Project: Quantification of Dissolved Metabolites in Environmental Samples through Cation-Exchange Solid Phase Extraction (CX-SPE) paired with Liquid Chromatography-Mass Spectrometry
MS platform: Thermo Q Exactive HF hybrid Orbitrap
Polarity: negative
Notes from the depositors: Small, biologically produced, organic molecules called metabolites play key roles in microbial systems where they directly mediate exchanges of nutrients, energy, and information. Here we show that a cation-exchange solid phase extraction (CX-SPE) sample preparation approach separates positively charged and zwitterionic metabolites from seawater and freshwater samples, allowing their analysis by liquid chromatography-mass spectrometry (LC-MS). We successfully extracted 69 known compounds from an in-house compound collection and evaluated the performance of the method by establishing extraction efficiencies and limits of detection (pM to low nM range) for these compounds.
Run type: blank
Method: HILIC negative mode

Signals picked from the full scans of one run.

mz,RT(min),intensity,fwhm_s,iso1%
91.029,0.24,1.6e6,11,-
120.056,0.24,9.4e5,12,-
105.045,0.24,7.2e5,11,-
121.051,0.24,7.0e5,13,-
130.040,0.24,6.8e5,11,-
82.029,0.24,5.8e5,10,-
171.067,0.24,5.6e5,13,8
159.067,0.24,4.8e5,13,-
147.067,0.24,4.8e5,12,-
186.078,0.24,4.6e5,13,-
107.024,0.24,3.2e5,15,-
61.017,0.31,3.5e5,13,-
61.001,0.34,4.1e5,25,-
61.987,0.40,2.5e6,12,-
86.024,0.40,5.3e5,91,-
283.265,0.47,1.5e6,540,-
61.987,0.61,2.4e6,8,-
199.170,0.61,3.8e5,439,-
96.976,0.62,3.2e5,31,-
109.040,0.75,1.4e6,58,-
91.029,0.75,1.2e6,35,-
82.040,0.75,1.1e6,18,4
132.056,0.75,9.8e5,18,-
92.024,0.75,7.5e5,18,4
81.045,0.75,5.3e5,69,5
87.044,0.78,4.1e5,46,-
61.001,0.78,3.5e5,23,-
61.987,0.80,2.4e6,5,-
95.979,0.80,4.7e5,58,-
107.043,0.81,5.6e5,14,-
90.009,0.83,3.8e5,11,-
61.987,0.95,2.4e6,12,-
96.976,1.06,3.2e5,11,-
114.935,1.14,4.0e5,95,-
61.987,1.16,2.3e6,13,-
96.976,1.27,3.2e5,10,-
61.987,1.30,2.2e6,5,-
61.987,1.38,2.2e6,8,-
171.139,1.48,4.0e5,16,-
157.123,1.51,1.6e6,7,9
80.964,1.54,6.1e5,86,-
61.987,1.55,2.3e6,6,-
306.880,1.55,1.2e6,7,11
304.882,1.55,5.8e5,7,13
61.001,1.57,4.2e5,49,-
143.107,1.59,1.0e6,7,11
80.916,1.59,4.2e5,26,-
78.918,1.59,3.5e5,28,-
228.969,1.60,4.5e5,6,-
226.971,1.60,4.2e5,6,-
185.118,1.66,4.2e5,7,-
185.082,1.66,3.3e5,6,11
129.091,1.70,5.6e5,6,8
278.849,1.71,5.9e5,6,7
165.040,1.71,5.5e5,7,-
223.061,1.71,5.3e5,7,16
276.851,1.71,3.2e5,5,-
90.009,1.74,3.3e5,4,-
149.060,1.81,1.2e6,6,9
118.040,1.81,3.8e5,8,-
171.102,1.82,8.3e5,9,9
179.071,1.82,5.4e5,6,-
185.082,1.87,5.4e5,6,10
61.987,1.90,2.2e6,10,-
115.075,1.92,3.3e6,6,6
198.940,1.92,1.6e6,5,7
183.102,1.92,1.4e6,6,8
199.007,1.93,5.0e6,6,8
148.070,1.99,3.9e5,8,10
138.019,2.01,7.1e5,6,6
171.012,2.01,6.8e5,6,-
149.076,2.01,5.7e5,7,6
114.935,2.01,3.7e5,8,-
96.976,2.03,3.7e5,38,-
163.039,2.04,4.6e5,5,-
181.087,2.04,3.2e5,6,-
61.987,2.06,2.2e6,5,-
157.086,2.06,9.2e5,7,8
184.991,2.07,5.4e5,6,8
187.061,2.07,4.9e5,7,9
336.328,2.07,3.3e5,129,-
130.040,2.09,4.1e5,19,-
169.086,2.15,7.1e5,7,9
96.976,2.15,3.9e5,16,-
185.082,2.17,7.2e5,7,8
237.125,2.20,5.0e5,129,16
151.092,2.20,5.0e5,7,9
114.935,2.20,3.9e5,8,-
101.060,2.21,1.2e6,5,5
171.066,2.21,9.6e5,7,9
91.021,2.23,1.5e6,4,-
167.087,2.23,3.6e5,7,12
137.076,2.24,1.7e6,4,9
143.071,2.24,1.0e6,4,8
157.050,2.24,7.2e5,4,4
136.070,2.24,6.3e5,4,-
159.102,2.24,3.6e5,4,-
121.029,2.26,5.1e6,4,8
129.055,2.26,1.1e6,6,6
251.114,2.26,4.3e5,3,-
127.076,2.26,3.0e5,4,-
85.028,2.31,4.2e5,146,-
169.098,2.32,7.1e5,167,-
61.987,2.34,2.2e6,15,-
87.044,2.34,7.1e5,12,6
96.976,2.53,4.7e5,13,-
124.990,2.54,5.7e5,13,-
61.987,2.60,2.5e6,20,-
96.976,2.67,4.4e5,8,-
114.935,2.82,1.9e6,11,3
337.907,2.82,4.1e5,11,-
132.867,2.82,3.2e5,22,-
61.987,2.86,2.3e6,5,-
80.964,2.86,6.5e5,120,-
96.976,2.90,5.1e5,18,-
107.043,3.01,5.0e5,42,-
61.987,3.06,2.3e6,13,-
90.009,3.06,3.2e5,16,-
129.060,3.14,7.2e6,13,-
96.976,3.14,5.0e5,11,-
61.987,3.19,2.4e6,17,-
114.935,3.19,5.8e5,6,-
130.063,3.19,3.7e5,15,10
114.935,3.31,5.5e5,28,-
96.976,3.37,5.1e5,10,-
121.051,3.44,5.7e5,8,-
65.013,3.52,1.3e6,5,-
92.024,3.52,7.3e5,5,-
145.051,3.52,5.8e5,5,-
68.013,3.52,5.5e5,5,-
136.051,3.52,4.9e5,5,7
133.051,3.52,4.7e5,5,-
163.062,3.52,4.4e5,5,10
148.051,3.52,4.3e5,5,-
118.040,3.52,3.7e5,13,-
124.051,3.52,3.6e5,5,-
66.009,3.52,3.4e5,9,-
150.067,3.52,3.3e5,5,-
159.067,3.52,3.1e5,5,-
96.976,3.53,5.4e5,9,-
110.975,3.63,6.4e6,9,1
81.045,3.70,6.1e5,17,-
82.953,3.72,3.5e5,7,-
61.987,3.74,2.2e6,21,-
115.039,3.74,4.1e5,52,6
96.976,3.89,5.9e5,28,-
115.026,3.91,4.0e5,4,-
61.987,3.92,2.4e6,4,-
61.987,4.05,2.4e6,13,-
114.019,4.07,2.2e6,14,-
115.026,4.08,4.1e6,13,3
114.935,4.16,4.8e5,26,-
106.040,4.24,1.2e7,23,5
109.040,4.24,1.9e6,8,-
91.029,4.24,1.5e6,23,-
82.040,4.24,1.2e6,9,-
92.024,4.24,1.0e6,8,4
68.013,4.24,7.5e5,8,-
120.056,4.24,7.2e5,23,-
145.051,4.24,6.6e5,23,11
136.051,4.24,6.6e5,8,7
133.051,4.24,5.6e5,22,7
163.062,4.24,5.1e5,22,-
123.055,4.24,5.0e5,23,-
118.040,4.24,4.4e5,23,-
95.024,4.24,4.3e5,8,-
147.067,4.24,4.1e5,10,-
66.009,4.24,4.1e5,9,-
107.024,4.24,3.9e5,6,-
159.067,4.24,3.8e5,19,-
150.067,4.24,3.7e5,23,-
108.056,4.24,3.0e5,9,-
138.066,4.24,3.0e5,9,-
132.056,4.25,1.0e6,23,7
121.051,4.25,6.2e5,23,7
171.067,4.25,3.9e5,23,-
186.078,4.25,3.0e5,23,-
205.160,4.29,4.5e5,474,-
61.017,4.29,3.7e5,9,-
96.976,4.35,5.6e5,13,-
96.976,4.40,6.0e5,10,-
65.013,4.43,1.3e6,8,-
114.935,4.47,4.6e5,6,-
114.935,4.57,4.0e5,6,-
61.001,4.57,3.5e5,8,-
61.987,4.60,9.5e6,11,-
96.976,4.60,6.5e5,15,-
146.965,4.60,4.6e5,10,-
179.087,4.73,4.0e6,17,-
180.094,4.74,5.6e5,18,-
96.976,4.82,6.5e5,5,-
114.935,4.92,4.2e5,22,-
61.017,4.92,3.8e5,13,-
80.964,4.95,6.8e5,56,-
96.976,4.95,5.7e5,6,-
83.024,4.96,2.7e6,10,-
109.040,4.96,1.6e6,20,-
82.040,4.96,1.4e6,10,3
92.024,4.96,9.1e5,10,-
145.051,4.96,8.4e5,10,7
68.013,4.96,6.3e5,9,-
82.029,4.96,5.6e5,10,-
136.051,4.96,4.6e5,11,-
66.009,4.96,3.6e5,8,-
65.997,4.96,3.3e5,11,-
111.055,4.96,3.3e5,9,-
61.987,4.98,2.5e6,13,-
65.013,4.98,1.2e6,9,-
114.935,5.06,4.3e5,18,-
130.040,5.10,6.9e5,19,7
61.987,5.12,2.3e6,6,-
61.987,5.21,2.4e6,12,-
96.976,5.23,6.6e5,24,-
61.001,5.28,4.0e5,43,-
89.023,5.34,3.4e5,39,-
114.935,5.40,4.0e5,11,-
96.976,5.48,6.8e5,17,-
61.987,5.51,2.2e6,5,-
114.935,5.56,4.2e5,7,-
124.051,5.56,3.5e5,39,-
66.009,5.56,3.0e5,20,-
114.935,5.62,4.1e5,27,-
61.987,5.65,2.3e6,13,-
91.029,5.67,1.3e6,49,-
145.051,5.67,7.6e5,12,-
133.051,5.67,6.3e5,11,-
130.040,5.67,6.1e5,11,-
159.067,5.67,4.1e5,11,-
147.067,5.67,4.1e5,11,12
80.964,5.67,4.0e5,10,-
157.051,5.69,4.4e5,11,-
90.009,5.69,3.8e5,6,-
186.078,5.69,3.5e5,15,-
96.976,5.76,6.9e5,10,-
82.040,5.81,1.0e6,66,-
61.987,5.83,2.4e6,6,-
118.040,5.83,3.5e5,21,-
284.268,5.83,3.1e5,372,-
96.976,5.91,6.8e5,11,-
80.964,5.92,5.9e5,26,-
61.017,5.92,3.1e5,10,-
61.987,5.95,2.4e6,6,-
61.987,6.00,2.3e6,4,-
61.987,6.06,2.5e6,5,-
96.976,6.09,6.7e5,13,-
256.237,6.16,4.9e5,362,9
255.233,6.22,2.4e6,382,-
120.056,6.22,6.2e5,11,-
163.062,6.22,4.4e5,9,-
136.051,6.22,3.9e5,9,9
107.043,6.28,5.1e5,35,-
114.935,6.30,3.7e5,5,-
96.976,6.31,6.5e5,8,-
114.935,6.36,3.3e5,22,-
61.987,6.42,2.5e6,19,-
61.987,6.55,2.4e6,4,-
121.051,6.60,4.9e5,10,-
96.976,6.66,7.1e5,18,-
139.006,6.67,5.3e5,185,-
61.001,6.72,3.8e5,77,-
106.040,6.77,9.9e6,8,-
65.013,6.77,1.3e6,5,-
92.024,6.77,7.9e5,6,-
130.040,6.77,5.7e5,6,-
105.045,6.77,5.5e5,8,-
136.051,6.77,5.4e5,6,-
163.062,6.77,4.9e5,6,-
93.008,6.77,3.2e5,5,-
66.009,6.77,3.1e5,7,-
95.024,6.77,3.0e5,8,-
114.935,6.82,3.0e5,12,-
96.976,6.83,7.3e5,7,-
246.057,6.83,3.1e5,460,-
61.987,6.89,2.3e6,10,-
96.976,7.02,7.4e5,19,-
114.935,7.08,3.3e5,7,-
96.976,7.21,6.9e5,4,-
96.976,7.27,7.1e5,7,-
132.056,7.30,1.2e6,5,7
121.051,7.30,7.1e5,5,-
118.040,7.30,5.1e5,4,-
171.067,7.30,5.0e5,5,-
148.051,7.30,4.9e5,5,-
130.040,7.30,4.8e5,5,-
133.051,7.30,4.8e5,4,-
159.067,7.30,3.9e5,5,-
147.067,7.30,3.7e5,4,-
150.067,7.30,3.5e5,5,-
175.062,7.30,3.5e5,4,-
173.083,7.30,3.4e5,4,-
61.987,7.36,2.4e6,29,-
96.976,7.38,7.4e5,8,-
377.143,7.39,3.9e5,468,16
65.013,7.41,6.4e5,6,-
208.934,7.53,3.0e5,103,-
61.987,7.56,2.3e6,21,-
172.957,7.56,1.5e6,71,-
154.947,7.58,7.2e5,68,-
96.976,7.58,7.0e5,8,-
170.996,7.58,4.6e5,113,-
330.862,7.77,4.2e5,7,16
96.976,7.82,7.7e5,25,-
61.987,7.85,1.2e6,7,-
358.874,7.85,7.1e5,16,-
356.876,7.85,6.8e5,16,-
220.894,7.85,5.5e5,16,-
218.896,7.86,1.1e6,16,-
213.074,7.88,3.2e5,6,-
292.005,7.93,6.8e5,12,-
216.898,7.93,5.8e5,16,-
222.765,7.93,3.4e5,14,-
305.680,7.93,3.0e5,18,-
80.916,7.94,1.3e8,11,-
78.918,7.94,1.1e8,11,-
140.918,7.94,5.7e6,13,1
61.995,7.94,5.1e6,1286,-
62.996,7.94,4.0e6,1286,-
182.825,7.94,1.3e6,11,-
290.007,7.94,7.2e5,11,-
303.682,7.94,7.1e5,17,-
180.827,7.94,6.5e5,10,-
184.823,7.94,6.3e5,11,-
303.887,7.94,5.3e5,15,-
301.889,7.94,4.7e5,17,-
301.684,7.94,4.3e5,19,-
61.001,7.94,4.1e5,4,-
158.844,7.94,3.8e5,13,-
162.840,7.94,3.3e5,14,-
160.842,7.96,7.0e5,12,-
61.987,8.04,1.4e6,8,-
252.884,8.04,1.1e6,24,-
254.882,8.05,1.1e6,24,-
330.862,8.07,4.8e5,6,14
106.040,8.13,1.4e7,4,5
132.056,8.13,5.0e6,4,8
121.051,8.13,3.8e6,4,-
109.040,8.13,3.6e6,4,5
61.987,8.13,3.5e6,7,-
145.051,8.13,3.1e6,4,7
82.040,8.13,2.7e6,4,-
171.067,8.13,2.0e6,4,12
157.051,8.13,1.9e6,4,-
91.029,8.13,1.9e6,4,6
133.051,8.13,1.8e6,4,-
120.056,8.13,1.8e6,4,4
118.040,8.13,1.7e6,4,-
148.051,8.13,1.7e6,4,10
66.009,8.13,1.7e6,4,-
130.040,8.13,1.7e6,4,5
159.067,8.13,1.5e6,4,-
163.062,8.13,1.5e6,4,-
147.067,8.13,1.2e6,4,-
173.083,8.13,1.2e6,4,-
136.051,8.13,1.2e6,4,-
175.062,8.13,1.2e6,4,-
90.009,8.13,1.1e6,4,-
186.078,8.13,1.0e6,4,-
200.094,8.13,1.0e6,4,-
135.067,8.13,9.8e5,4,-
105.045,8.13,9.3e5,4,-
92.024,8.13,9.1e5,4,-
150.067,8.13,8.6e5,4,-
189.078,8.13,8.4e5,4,-
146.072,8.13,7.9e5,4,-
198.078,8.13,7.8e5,4,-
202.073,8.13,7.7e5,6,-
81.045,8.13,7.6e5,4,-
162.067,8.13,7.6e5,4,-
172.062,8.13,7.3e5,4,-
108.019,8.13,7.2e5,4,-
144.056,8.13,7.1e5,4,-
160.062,8.13,6.8e5,4,-
177.078,8.13,6.8e5,4,-
225.089,8.13,6.8e5,4,-
179.057,8.13,6.7e5,4,-
134.072,8.13,6.6e5,4,-
107.024,8.13,6.4e5,4,-
124.051,8.13,6.4e5,4,-
123.055,8.13,6.4e5,7,-
95.024,8.13,6.2e5,4,-
149.046,8.13,5.9e5,4,-
108.056,8.13,5.8e5,4,-
138.066,8.13,5.6e5,4,-
184.062,8.13,5.5e5,4,-
61.001,8.13,5.5e5,53,-
160.051,8.13,5.1e5,4,-
187.062,8.13,4.9e5,4,-
161.046,8.13,4.8e5,4,-
216.089,8.13,4.6e5,4,-
104.024,8.13,4.5e5,4,-
201.078,8.13,4.5e5,4,-
185.083,8.13,4.4e5,4,-
133.040,8.13,4.3e5,4,-
173.046,8.13,4.3e5,4,-
158.047,8.13,4.3e5,4,-
178.062,8.13,4.1e5,6,-
191.094,8.13,4.1e5,4,-
119.024,8.13,4.0e5,4,-
210.079,8.13,3.8e5,4,-
100.985,8.13,3.7e5,108,-
